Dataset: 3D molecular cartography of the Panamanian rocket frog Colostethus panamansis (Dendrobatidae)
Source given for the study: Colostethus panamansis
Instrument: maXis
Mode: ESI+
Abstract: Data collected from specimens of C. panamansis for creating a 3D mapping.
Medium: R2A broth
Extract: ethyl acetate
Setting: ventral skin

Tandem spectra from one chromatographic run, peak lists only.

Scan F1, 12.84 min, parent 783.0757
115.1118 <35>
116.1131 <8>
117.0914 <27>
159.1421 <7>
173.1506 <100>
174.1570 <9>
175.1288 <20>
177.1184 <5>
185.1291 <7>
214.1547 <24>
215.1531 <7>
231.1940 <42>
233.1740 <30>
235.1840 <7>
243.1691 <6>
249.2020 <7>
255.1503 <6>
272.1969 <6>
289.2336 <22>
291.2115 <10>
307.2491 <6>
309.2718 <11>
311.2183 <7>
330.2413 <8>
371.2463 <10>
429.2793 <16>
469.3928 <7>
485.3497 <6>
487.3144 <7>
505.3465 <6>
720.5076 <14>
779.5278 <71>
780.4527 <6>
780.5283 <49>
781.1232 <7>
781.5250 <18>

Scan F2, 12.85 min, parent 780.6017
115.1125 <60>
117.0913 <34>
159.1319 <6>
173.1520 <100>
174.1546 <11>
175.1329 <31>
185.1322 <11>
214.1576 <12>
231.1931 <39>
232.1955 <6>
233.1742 <37>
250.2042 <6>
272.1946 <5>
289.2357 <14>
291.2171 <8>
309.2807 <5>
347.2632 <5>
349.2552 <10>
355.0743 <8>
371.2344 <6>
405.3175 <7>
424.3238 <6>
427.2983 <7>
429.2863 <9>
543.3784 <11>
659.4539 <7>
679.4675 <6>
718.5101 <7>
719.4788 <7>
719.5191 <8>
720.6049 <5>
777.5099 <28>
777.5762 <9>
778.5125 <32>

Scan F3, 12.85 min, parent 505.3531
99.0796 <3>
105.0664 <4>
109.0986 <5>
123.0783 <4>
133.1027 <4>
163.0777 <3>
190.1282 <4>
193.0815 <3>
194.1953 <3>
195.0755 <3>
205.0725 <3>
209.0790 <3>
213.1092 <3>
215.0699 <3>
229.1559 <3>
235.1245 <3>
251.1300 <4>
279.1537 <3>
291.2896 <3>
301.1749 <3>
345.2393 <3>
365.1101 <3>
373.1754 <3>
406.2648 <3>
444.2712 <3>
445.3302 <5>
448.3181 <4>
459.3314 <4>
461.2707 <4>
463.0024 <3>
468.4059 <3>
502.3193 <13>
502.4128 <3>
503.3427 <7>
503.3763 <7>
505.3456 <100>

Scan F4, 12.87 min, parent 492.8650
140.0667 <45>
149.1350 <30>
165.0502 <29>
173.1538 <75>
197.0802 <60>
203.0678 <33>
211.1717 <36>
213.1645 <44>
223.0951 <31>
237.2197 <45>
240.1004 <38>
284.2730 <30>
297.3288 <39>
308.1101 <30>
354.2536 <30>
387.2784 <38>
389.2769 <32>
400.1973 <30>
422.3492 <36>
431.3444 <100>
432.3523 <43>
433.3265 <34>
433.3645 <46>
447.2925 <42>
474.3439 <31>
490.3663 <33>
491.3229 <60>

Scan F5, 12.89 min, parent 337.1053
108.0585 <7>
124.0876 <5>
125.8594 <6>
132.9895 <7>
134.1002 <19>
134.1359 <7>
193.9807 <7>
201.0815 <5>
205.1238 <7>
209.0777 <6>
219.1000 <7>
222.0747 <5>
224.1236 <11>
262.0905 <6>
266.1960 <16>
268.2028 <5>
273.1432 <5>
276.2466 <7>
277.1390 <8>
293.1634 <5>
293.1915 <9>
318.2827 <7>
322.2686 <6>
335.1378 <10>
335.2000 <6>
337.1049 <100>

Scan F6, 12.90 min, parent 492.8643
115.1127 <44>
117.0901 <35>
123.0411 <46>
123.0836 <34>
127.0735 <36>
127.1102 <59>
128.0087 <37>
133.0736 <37>
141.1652 <42>
173.1518 <100>
193.1333 <34>
211.1567 <40>
215.1114 <34>
222.0898 <44>
225.1110 <36>
231.1960 <40>
233.1662 <38>
233.1861 <39>
235.0969 <33>
237.1047 <48>
260.1243 <40>
290.2497 <36>
290.9349 <36>
354.2468 <37>
357.1492 <44>
365.0877 <40>
371.2419 <44>
387.2724 <40>
430.3314 <37>
431.3477 <87>
433.3223 <70>
433.3680 <34>
434.3302 <34>
456.3441 <66>
490.3881 <60>

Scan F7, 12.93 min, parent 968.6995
100.0804 <2>
115.1092 <2>
117.0903 <2>
139.1091 <2>
173.1519 <3>
175.1321 <2>
187.1328 <2>
231.1932 <2>
247.1176 <2>
291.2171 <2>
309.2847 <3>
347.2738 <2>
351.0575 <3>
403.7675 <2>
489.2689 <2>
496.2426 <2>
522.4048 <2>
540.0745 <2>
561.3506 <2>
639.3201 <2>
658.5512 <2>
665.4719 <3>
695.7841 <2>
698.4734 <2>
725.5172 <2>
849.6250 <2>
876.9869 <2>
877.4673 <3>
891.0926 <2>
905.5174 <2>
964.5800 <5>
965.5637 <6>
966.5524 <2>
966.6457 <5>
967.1177 <2>
968.6918 <100>

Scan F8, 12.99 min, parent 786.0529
115.1132 <13>
117.0932 <3>
173.1546 <45>
174.1557 <8>
175.1305 <3>
185.1337 <19>
214.1566 <9>
227.1298 <3>
231.1954 <14>
232.2016 <5>
233.1793 <6>
243.1783 <7>
249.2001 <3>
255.1545 <4>
272.1943 <6>
290.2407 <4>
301.2197 <3>
301.7242 <4>
309.2743 <4>
347.2827 <4>
369.2567 <5>
371.2435 <3>
387.2725 <3>
393.3000 <7>
413.2651 <3>
427.3093 <4>
429.2798 <6>
445.3253 <4>
543.3915 <5>
737.5111 <3>
783.0741 <6>
783.5126 <4>
783.5657 <8>
784.0930 <5>
786.0538 <100>

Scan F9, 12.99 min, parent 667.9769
99.0812 <13>
117.0931 <42>
175.1331 <94>
186.1222 <25>
195.1013 <14>
215.1674 <14>
233.1764 <54>
234.1750 <25>
291.2144 <34>
292.2220 <15>
294.1291 <13>
313.1963 <20>
331.2088 <19>
337.1039 <14>
350.2477 <14>
365.1317 <16>
389.2445 <57>
407.2918 <16>
425.3211 <21>
429.2808 <18>
445.2741 <21>
447.2878 <42>
448.2950 <21>
484.3297 <14>
487.3180 <14>
503.3220 <12>
505.3272 <51>
506.3442 <20>
545.3901 <13>
563.3797 <33>
604.4095 <16>
605.4432 <21>
606.4361 <25>
621.4117 <24>
665.4442 <100>
666.4652 <36>

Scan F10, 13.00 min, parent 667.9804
115.0761 <17>
117.0917 <99>
157.1186 <30>
175.1319 <100>
176.1386 <13>
186.1273 <19>
211.0905 <10>
215.1448 <14>
233.1722 <41>
235.1703 <18>
284.1528 <12>
291.2132 <26>
294.1281 <17>
309.2789 <15>
311.1440 <10>
313.1940 <20>
331.2053 <27>
349.2650 <19>
367.2788 <11>
389.2465 <45>
390.2569 <19>
429.2838 <17>
447.2950 <44>
465.3358 <11>
503.3285 <10>
505.3249 <57>
506.3235 <11>
563.3743 <58>
601.3997 <17>
602.4075 <10>
605.4239 <19>
621.4084 <27>
665.4496 <87>
666.4595 <40>

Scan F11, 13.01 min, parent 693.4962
106.0708 <5>
115.0765 <6>
117.0888 <5>
124.1183 <4>
203.1278 <8>
233.1722 <7>
281.2496 <7>
295.1339 <5>
309.2771 <7>
310.2851 <4>
321.2002 <4>
325.2861 <4>
337.1040 <5>
359.1913 <4>
365.1302 <4>
401.2219 <6>
488.3363 <4>
498.2350 <4>
503.3680 <4>
610.4726 <5>
631.4042 <4>
631.4501 <6>
632.4186 <9>
633.4705 <21>
634.4634 <7>
635.4701 <4>
650.4270 <4>
657.4164 <5>
659.4216 <5>
689.4942 <5>
690.4765 <20>
691.2488 <5>
691.3252 <6>
691.3571 <7>
691.4764 <43>
693.4892 <100>

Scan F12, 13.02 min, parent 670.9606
117.0890 <7>
157.1225 <5>
175.1342 <8>
177.1163 <4>
186.1228 <5>
197.1134 <4>
215.1245 <3>
233.1715 <9>
244.1640 <6>
253.1433 <3>
291.2159 <6>
331.2096 <7>
359.2173 <4>
365.1269 <3>
371.2429 <7>
383.2431 <4>
389.2491 <22>
390.2551 <5>
429.2794 <3>
445.2806 <3>
447.2919 <14>
448.2942 <5>
505.3315 <18>
506.3358 <3>
563.3781 <11>
564.3809 <3>
601.4020 <3>
619.3992 <3>
621.4167 <8>
622.4211 <3>
667.4736 <3>
669.3491 <3>
669.4426 <3>
670.9563 <100>

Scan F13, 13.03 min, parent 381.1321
99.0833 <4>
111.0827 <2>
121.0664 <2>
123.1177 <3>
128.1108 <3>
130.9876 <2>
147.0787 <2>
159.1177 <2>
163.1532 <4>
166.0874 <3>
178.0913 <2>
179.0636 <3>
180.1037 <3>
185.1385 <3>
193.1196 <2>
215.1405 <2>
223.0917 <2>
225.1610 <3>
234.1090 <6>
249.1732 <2>
252.2047 <2>
263.1364 <4>
263.1748 <4>
264.1905 <2>
280.1750 <4>
291.1679 <17>
292.1863 <3>
309.1635 <2>
321.1473 <3>
323.1052 <2>
334.2016 <3>
335.1866 <2>
336.2264 <14>
337.2298 <4>
365.2426 <3>
381.1306 <100>

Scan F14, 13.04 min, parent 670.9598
115.0765 <6>
117.0891 <7>
157.1034 <6>
175.1320 <9>
186.1218 <10>
215.1469 <5>
233.1728 <10>
234.1772 <3>
302.2112 <3>
331.2157 <6>
337.1013 <3>
359.2221 <3>
371.2603 <3>
389.2497 <19>
390.2436 <4>
429.2847 <3>
430.2774 <3>
445.2481 <2>
447.2897 <13>
448.2946 <6>
504.2735 <3>
505.3311 <13>
506.3352 <7>
563.3765 <14>
564.3865 <4>
613.4001 <3>
619.3997 <3>
621.4189 <6>
669.3801 <3>
670.9584 <100>

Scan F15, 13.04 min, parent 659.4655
117.0914 <6>
159.1017 <6>
161.1168 <5>
209.0914 <6>
223.1437 <10>
227.1268 <6>
246.1524 <6>
251.0252 <5>
251.1422 <6>
255.1354 <7>
290.1496 <6>
293.2154 <7>
331.2073 <7>
333.1381 <12>
353.2090 <6>
381.2731 <10>
403.2391 <7>
439.2087 <5>
447.2879 <7>
447.7854 <6>
449.3188 <7>
463.4202 <6>
465.3347 <9>
487.3341 <11>
488.3187 <6>
547.3286 <16>
548.3492 <6>
563.3659 <8>
599.4388 <19>
601.3115 <7>
601.4563 <9>
601.5408 <11>
656.5142 <7>
657.4319 <13>
657.4984 <16>
659.4645 <100>

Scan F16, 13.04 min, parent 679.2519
122.0371 <3>
169.1448 <3>
182.1226 <2>
195.0872 <3>
216.1383 <4>
237.1008 <3>
239.1098 <3>
253.1375 <4>
273.0746 <3>
284.2607 <4>
287.1415 <4>
308.1434 <4>
309.2724 <4>
323.2858 <3>
335.2277 <3>
337.1025 <35>
338.1081 <13>
365.1348 <100>
366.1385 <30>
367.1410 <6>
436.2863 <2>
449.2016 <3>
495.2697 <6>
496.2752 <3>
551.3297 <4>
592.2680 <3>
607.3751 <4>
607.4038 <6>
608.4044 <6>
621.4175 <3>
645.4500 <5>
663.4503 <4>
664.4616 <3>
675.4471 <5>
676.5110 <6>
677.4547 <14>

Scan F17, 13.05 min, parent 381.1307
121.0320 <3>
126.0942 <7>
137.0992 <3>
151.1500 <3>
165.0522 <2>
166.0906 <3>
177.0869 <2>
177.9936 <3>
178.0849 <3>
180.1027 <2>
194.0779 <3>
195.0974 <3>
199.0008 <3>
203.0499 <3>
207.0844 <3>
219.1506 <3>
225.1533 <4>
234.1143 <13>
236.1237 <5>
237.1078 <3>
237.1564 <2>
247.1655 <3>
263.1267 <3>
264.1694 <3>
267.1438 <2>
279.1721 <5>
291.1682 <16>
297.1679 <3>
321.2399 <3>
323.1750 <3>
336.2266 <25>
337.2290 <9>
338.1568 <4>
352.2670 <2>
379.1628 <3>
381.1312 <100>

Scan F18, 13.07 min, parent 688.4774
95.0857 <5>
131.0354 <4>
179.0994 <5>
195.1169 <4>
231.2107 <3>
233.0751 <4>
244.1232 <5>
262.1453 <5>
290.1513 <4>
306.1387 <7>
308.1169 <4>
308.1465 <12>
309.2818 <6>
310.2839 <5>
328.1238 <5>
339.3125 <4>
361.1684 <5>
377.2266 <4>
381.1340 <4>
389.2309 <4>
431.4270 <4>
493.3839 <4>
509.3895 <4>
516.3276 <15>
576.3309 <7>
610.4797 <4>
627.4232 <4>
628.4483 <22>
629.4595 <10>
631.4251 <13>
632.4426 <6>
685.3325 <4>
685.4376 <16>
685.5286 <4>
686.4412 <30>
688.4767 <100>

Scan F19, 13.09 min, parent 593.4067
95.0893 <7>
97.0732 <9>
97.1042 <6>
107.0508 <6>
121.0634 <10>
175.0410 <11>
193.0534 <9>
193.0900 <7>
195.0653 <12>
213.0796 <27>
214.0843 <8>
216.0845 <6>
217.1044 <6>
233.0812 <8>
237.1083 <8>
251.0914 <6>
251.1337 <9>
310.3123 <41>
329.1644 <6>
339.1092 <6>
421.2530 <12>
477.3225 <8>
479.2639 <7>
482.2787 <7>
532.3674 <8>
533.3891 <27>
535.4105 <6>
537.3736 <9>
546.5383 <6>
551.3383 <6>
559.2899 <7>
559.3413 <6>
590.4500 <8>
591.3760 <29>
591.4767 <11>
593.4048 <100>

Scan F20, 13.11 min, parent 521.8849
115.1097 <41>
116.1172 <19>
117.0898 <52>
169.1973 <17>
173.1528 <100>
174.1575 <20>
175.1325 <43>
193.0842 <32>
231.1996 <32>
233.1729 <35>
251.1354 <17>
294.0413 <25>
337.1024 <24>
338.1075 <30>
371.2386 <47>
387.2687 <35>
427.2977 <37>
461.3660 <39>
462.3649 <19>
463.3691 <24>
483.3082 <19>
485.3323 <19>
487.3376 <23>
505.3390 <35>
519.3683 <66>
520.3741 <35>

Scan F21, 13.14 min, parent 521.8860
115.1099 <99>
117.0913 <92>
118.0939 <32>
173.1541 <99>
174.1566 <35>
175.1353 <100>
225.1095 <28>
231.1922 <44>
233.1743 <38>
237.1122 <44>
311.2218 <48>
387.2742 <71>
389.2267 <34>
428.3070 <31>
429.2830 <34>
445.3006 <31>
461.2871 <36>
461.3639 <28>
487.3283 <63>
504.3557 <28>
505.3269 <56>
518.8353 <43>
519.3135 <55>
519.3611 <87>
520.3095 <30>
520.3678 <35>

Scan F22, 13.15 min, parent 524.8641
115.1137 <6>
127.0563 <3>
138.0989 <3>
169.0918 <3>
173.1549 <8>
177.1122 <4>
181.0898 <3>
182.1600 <3>
221.1690 <3>
231.1930 <4>
253.1347 <3>
258.0389 <3>
291.1998 <3>
313.2172 <3>
339.2005 <3>
369.2698 <3>
371.2464 <3>
409.2383 <3>
428.2973 <4>
429.2862 <3>
506.4070 <4>
522.3752 <4>
523.3170 <5>
524.8618 <100>

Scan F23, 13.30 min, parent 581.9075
124.0800 <7>
133.0850 <100>
134.0907 <8>
144.0768 <32>
155.0999 <7>
166.0900 <21>
175.0957 <9>
177.1112 <95>
178.1139 <9>
188.1026 <35>
199.1265 <8>
210.1159 <14>
221.1376 <39>
265.1656 <10>
283.1746 <29>
289.1586 <8>
333.1892 <21>
375.1962 <7>
377.2120 <35>
419.2224 <10>
421.2386 <17>
463.2481 <8>
471.3272 <9>
525.2847 <9>
553.3604 <13>
569.3139 <17>

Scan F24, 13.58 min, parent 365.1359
109.0790 <5>
125.0885 <7>
163.0921 <7>
164.0825 <6>
165.0704 <6>
173.0844 <5>
179.0704 <6>
179.1018 <5>
179.1357 <7>
193.0827 <5>
194.0773 <5>
195.0948 <6>
199.0844 <6>
205.0805 <6>
243.1009 <12>
262.1479 <7>
265.0771 <9>
305.2124 <6>
307.1140 <7>
307.1620 <8>
321.1782 <8>
363.1709 <14>
363.2501 <10>
365.1333 <100>

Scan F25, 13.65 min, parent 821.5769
111.1185 <6>
117.0897 <19>
124.0808 <8>
131.0708 <7>
133.0865 <89>
144.0773 <22>
161.1196 <8>
166.0893 <30>
175.0959 <7>
177.1115 <100>
188.1028 <22>
199.1277 <15>
210.1163 <21>
219.1218 <7>
221.1388 <30>
225.2553 <8>
232.1286 <12>
243.1481 <9>
265.1648 <14>
269.2850 <8>
309.1897 <7>
311.2931 <24>
313.3081 <19>
327.1989 <9>
344.2517 <7>
353.2159 <7>
357.3353 <10>
371.2331 <7>
375.2058 <7>
377.2152 <11>
465.2679 <7>
764.5634 <18>
765.5734 <15>
818.0135 <9>
819.5737 <19>
821.5695 <26>

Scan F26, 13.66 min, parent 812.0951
115.1109 <42>
117.0936 <27>
123.1127 <6>
133.0849 <18>
159.1366 <8>
173.1518 <100>
174.1535 <16>
175.1313 <28>
185.1324 <17>
188.0985 <7>
203.1647 <8>
214.1564 <38>
215.1236 <7>
231.1967 <66>
233.1742 <42>
243.1735 <11>
249.2058 <7>
289.2352 <19>
291.2104 <15>
307.2408 <7>
330.2400 <13>
347.2773 <7>
369.2728 <7>
387.2670 <8>
406.3228 <6>
429.2841 <9>
445.3200 <7>
482.3642 <6>
485.3342 <6>
488.3227 <9>
782.4998 <8>
782.9979 <26>
808.5701 <13>
809.5968 <13>
810.1017 <11>
812.0886 <23>

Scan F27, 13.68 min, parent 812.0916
115.0781 <7>
115.1125 <20>
117.0930 <22>
133.0848 <15>
173.1541 <100>
174.1579 <17>
175.1353 <9>
177.1113 <14>
185.1359 <10>
191.1654 <5>
214.1565 <19>
231.1943 <31>
232.1993 <7>
233.1756 <20>
243.1773 <9>
244.1766 <5>
249.2060 <6>
255.1566 <6>
289.2366 <21>
291.2124 <6>
301.2191 <7>
307.2523 <6>
309.2300 <4>
330.2381 <5>
347.2808 <13>
349.2553 <5>
365.2911 <6>
371.2429 <6>
407.2971 <6>
445.3128 <5>
782.5029 <12>
783.0013 <6>
808.5825 <8>
809.6119 <19>
810.0999 <6>
812.0844 <13>

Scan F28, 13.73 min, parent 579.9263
115.0761 <13>
115.1119 <37>
117.0907 <34>
133.0899 <10>
159.1390 <7>
173.1533 <100>
175.1321 <9>
177.1154 <22>
231.1961 <36>
232.1976 <12>
233.1695 <13>
234.1781 <7>
283.1819 <9>
289.2392 <12>
311.2205 <14>
333.1960 <9>
369.2624 <16>
371.2378 <18>
387.2694 <7>
389.2586 <7>
429.2846 <11>
485.3484 <11>
487.3256 <9>
521.3785 <10>
543.3840 <7>
559.7177 <7>
563.3956 <12>
577.4165 <7>
578.4108 <15>

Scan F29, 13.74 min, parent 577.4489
115.0741 <13>
115.1114 <57>
117.0912 <30>
117.1157 <9>
157.1209 <7>
159.1398 <6>
173.1532 <100>
175.1268 <13>
177.1117 <11>
185.1336 <6>
191.1667 <8>
231.1599 <7>
231.1925 <20>
233.1721 <26>
252.1741 <6>
272.6948 <7>
291.2146 <11>
313.2118 <8>
318.1730 <6>
347.2750 <6>
349.2555 <7>
371.2360 <13>
387.2685 <8>
427.3078 <11>
429.2643 <6>
503.3559 <8>
543.3804 <7>
559.0302 <14>
559.3561 <6>
574.3986 <9>
574.4411 <8>
575.3316 <8>
575.3912 <9>
575.4239 <14>
575.5039 <10>

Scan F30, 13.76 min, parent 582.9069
115.0734 <2>
115.1099 <3>
117.0952 <4>
133.0865 <4>
144.0773 <3>
173.1546 <6>
174.1567 <2>
177.1135 <6>
188.1070 <2>
199.1289 <2>
210.1153 <2>
231.1942 <4>
232.2004 <2>
265.1638 <2>
311.2936 <2>
312.2895 <1>
333.1844 <2>
369.2792 <2>
371.2348 <2>
377.2172 <3>
393.2118 <2>
445.3192 <2>
485.3505 <2>
487.3168 <2>
488.3212 <2>
563.3809 <2>
580.4984 <2>
582.9059 <100>

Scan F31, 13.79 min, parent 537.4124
137.0608 <1>
137.9643 <1>
140.0916 <1>
181.0829 <1>
188.0670 <1>
189.0151 <1>
193.0867 <1>
193.1271 <1>
197.0839 <1>
197.1129 <2>
207.0950 <1>
209.0847 <1>
213.1111 <1>
223.0980 <1>
231.0541 <1>
235.0802 <1>
246.0991 <1>
249.1378 <1>
251.0480 <1>
255.1559 <12>
256.1565 <1>
263.1516 <1>
277.1410 <1>
283.2887 <1>
322.0156 <1>
326.2998 <1>
337.0846 <1>
377.2232 <1>
414.1525 <1>
423.1204 <1>
460.1502 <1>
480.1137 <1>
498.2418 <1>
534.3788 <1>
535.3978 <2>
537.4124 <100>

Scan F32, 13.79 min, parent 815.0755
115.1114 <17>
116.1143 <3>
117.0920 <8>
173.1545 <45>
174.1582 <7>
175.1564 <3>
185.1304 <7>
214.1531 <18>
231.1940 <11>
233.1834 <3>
289.2391 <6>
301.7179 <2>
307.2464 <4>
311.2186 <4>
313.2004 <4>
330.2421 <4>
331.1256 <3>
347.2802 <3>
348.2744 <3>
369.2535 <3>
429.2787 <5>
445.3085 <4>
485.3530 <2>
487.3340 <5>
488.3228 <3>
736.5067 <3>
811.5613 <3>
812.0944 <6>
812.5866 <15>
813.5156 <5>
815.0726 <100>

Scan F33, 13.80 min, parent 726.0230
101.0942 <12>
117.0929 <54>
133.0887 <10>
157.1231 <18>
175.1329 <100>
186.1247 <28>
197.1141 <11>
215.1538 <11>
225.1730 <10>
233.1740 <72>
234.1824 <21>
244.1657 <19>
287.1706 <10>
291.2212 <27>
297.1750 <11>
313.2024 <26>
331.2047 <29>
336.1444 <11>
337.1055 <11>
349.2458 <11>
387.2358 <12>
389.2507 <40>
425.3116 <11>
447.2941 <49>
448.2961 <14>
503.3108 <18>
505.3297 <45>
506.3428 <22>
563.3694 <24>
564.3827 <14>
613.4033 <12>
621.4246 <32>
622.4014 <10>
679.4648 <16>
694.9495 <13>
724.5142 <17>

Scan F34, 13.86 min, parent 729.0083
117.0912 <7>
133.0870 <5>
175.1337 <16>
186.1210 <9>
233.1705 <8>
262.2518 <5>
263.2610 <6>
273.1839 <4>
291.2135 <5>
292.2191 <4>
313.2131 <5>
317.2123 <3>
331.2066 <7>
331.2755 <4>
336.1442 <5>
365.1452 <4>
389.2512 <18>
390.2558 <5>
447.2948 <16>
448.3149 <4>
449.2962 <4>
487.3421 <4>
503.3070 <6>
505.3383 <12>
561.3622 <4>
563.3832 <6>
564.3824 <4>
613.4014 <7>
615.4112 <4>
619.4132 <4>
621.4279 <8>
679.4670 <7>
685.4484 <4>
727.4332 <6>
727.4846 <6>
729.0042 <100>

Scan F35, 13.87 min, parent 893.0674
97.0680 <5>
115.0750 <3>
117.0949 <5>
131.0714 <4>
133.0857 <14>
145.0827 <4>
173.0649 <3>
177.1109 <9>
206.8946 <3>
210.1184 <7>
221.1510 <5>
231.1306 <3>
235.1589 <3>
265.1872 <3>
276.1652 <3>
287.1409 <4>
289.1640 <5>
300.7241 <3>
319.1791 <3>
322.2472 <4>
332.1977 <4>
364.2097 <4>
377.2188 <4>
388.3058 <4>
401.2710 <3>
421.2469 <4>
433.8270 <3>
765.6127 <3>
812.9889 <4>
882.0728 <6>
889.5691 <6>
890.0723 <8>
890.6003 <13>
891.1083 <4>
891.5474 <6>
893.0741 <100>

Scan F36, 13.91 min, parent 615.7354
101.0690 <31>
117.0917 <56>
133.0855 <65>
144.0737 <82>
166.0892 <46>
177.1175 <72>
210.1144 <81>
221.1343 <68>
267.1247 <33>
283.1817 <31>
287.1487 <32>
289.1731 <37>
295.1550 <36>
309.1598 <35>
309.2751 <75>
327.1982 <38>
331.1696 <32>
333.1906 <51>
377.2154 <100>
411.2959 <29>
419.2054 <41>
421.2375 <36>
463.2480 <27>
501.2611 <29>
613.3437 <60>
613.4342 <56>
613.5549 <35>

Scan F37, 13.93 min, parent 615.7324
124.0790 <18>
131.0692 <21>
133.0877 <100>
166.0908 <42>
177.1100 <58>
188.1017 <48>
197.1057 <15>
199.0931 <19>
211.1277 <22>
283.1715 <25>
300.2313 <15>
309.2803 <25>
310.2794 <26>
333.1908 <28>
377.2190 <30>
378.2193 <14>
413.2919 <19>
421.2361 <25>
485.3482 <25>
557.2581 <14>
558.4830 <23>
569.3283 <18>
613.3372 <29>
613.4228 <18>
613.5580 <32>

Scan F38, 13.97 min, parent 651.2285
97.0959 <5>
123.0500 <6>
133.0882 <4>
151.1217 <4>
177.1195 <4>
181.0846 <6>
206.8936 <4>
212.0931 <4>
222.0964 <4>
283.2673 <6>
293.1350 <4>
311.3026 <5>
320.1363 <4>
329.2432 <4>
333.1933 <5>
337.1040 <100>
338.1042 <43>
351.0059 <4>
390.1021 <4>
399.2871 <4>
431.0147 <4>
455.2141 <4>
469.2404 <4>
573.2930 <4>
583.3795 <4>
588.6953 <4>
591.3132 <4>
605.4502 <5>
632.0702 <8>
632.3878 <8>
647.4692 <4>
647.7534 <4>
648.4410 <8>
648.7582 <6>
649.3925 <6>
649.4643 <14>

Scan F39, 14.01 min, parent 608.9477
115.1091 <25>
117.0874 <22>
159.1367 <13>
164.9254 <12>
173.1541 <100>
174.1516 <22>
188.1048 <13>
195.0917 <13>
197.2337 <12>
207.1346 <18>
223.0923 <12>
230.9953 <12>
231.1906 <13>
233.1693 <31>
255.1591 <24>
269.1410 <18>
311.2104 <12>
337.0991 <16>
365.1284 <12>
371.2373 <16>
429.2757 <18>
443.2953 <16>
485.3659 <19>
489.3353 <18>
543.4075 <11>
545.3552 <17>
551.3655 <12>
588.6949 <16>
601.4103 <14>
606.8938 <27>
607.2751 <13>
607.3128 <12>
607.3756 <14>

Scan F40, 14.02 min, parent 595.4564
101.0710 <1>
129.1014 <1>
134.0880 <1>
172.0703 <1>
215.0631 <1>
217.1051 <1>
233.1736 <1>
239.1461 <1>
245.1299 <1>
251.1326 <1>
255.0135 <1>
255.1472 <2>
282.1531 <1>
285.0344 <1>
285.2693 <1>
288.1229 <1>
297.1216 <1>
310.3069 <3>
313.1954 <14>
314.2017 <1>
337.1075 <2>
377.2065 <2>
424.1256 <2>
461.3212 <1>
469.3340 <3>
479.3679 <1>
504.4604 <1>
518.2825 <1>
542.4303 <1>
558.8395 <1>
573.6940 <3>
592.4704 <1>
593.4107 <2>
593.4744 <1>
593.5089 <2>
595.4549 <100>
